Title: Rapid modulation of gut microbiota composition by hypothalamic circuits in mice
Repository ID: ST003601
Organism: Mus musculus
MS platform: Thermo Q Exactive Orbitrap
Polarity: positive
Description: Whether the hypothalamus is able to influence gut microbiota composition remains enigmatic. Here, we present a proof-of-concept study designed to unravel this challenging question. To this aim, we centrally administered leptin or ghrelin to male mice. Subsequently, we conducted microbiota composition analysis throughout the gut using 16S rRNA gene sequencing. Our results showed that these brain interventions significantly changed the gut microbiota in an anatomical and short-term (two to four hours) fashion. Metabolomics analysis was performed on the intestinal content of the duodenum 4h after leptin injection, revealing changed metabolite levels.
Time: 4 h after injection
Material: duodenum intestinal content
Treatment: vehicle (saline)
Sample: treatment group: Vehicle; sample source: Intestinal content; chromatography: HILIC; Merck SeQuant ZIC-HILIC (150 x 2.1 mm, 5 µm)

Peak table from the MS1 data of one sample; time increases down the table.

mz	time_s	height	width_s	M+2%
206.0443	474	5.2e5	9	-
343.2948	474	5.1e5	16	-
122.0270	474	5.0e5	39	-
394.1789	474	4.4e5	10	-
83.0803	474	4.4e5	26	-
449.2756	474	3.4e5	13	-
146.1174	474	3.4e5	19	-
70.0650	474	2.8e5	13	-
61.0287	474	2.2e5	46	-
274.1756	474	2.1e5	13	-
195.1226	474	2.0e5	65	-
115.0866	474	1.8e5	75	-
520.5085	474	1.7e5	88	-
92.0023	474	1.7e5	13	-
194.1173	474	1.6e5	26	-
147.0765	474	1.5e5	19	-
103.0946	474	1.1e5	29	-
132.0656	474	1.1e5	62	-
115.0632	474	1.0e5	29	-
122.0844	474	1.0e5	65	-
109.0223	474	1.0e5	26	-
124.0869	474	7.8e4	36	-
89.5066	474	7.3e4	49	-
131.0926	474	6.8e4	45	-
81.0643	474	6.7e4	85	-
160.1223	477	1.6e6	13	-
160.1460	477	1.4e6	16	-
110.0200	477	7.5e5	62	-
401.2752	477	5.9e5	13	-
64.0160	477	5.2e5	23	-
141.1135	477	5.1e5	39	-
160.1565	477	4.5e5	9	-
160.1118	477	4.2e5	9	-
445.3017	477	2.6e5	13	-
86.0599	477	2.4e5	72	-
79.9898	477	1.8e5	46	-
102.1277	477	1.4e5	39	-
92.0368	477	1.3e5	23	-
201.1233	477	1.2e5	46	-
145.1084	477	1.2e5	29	-
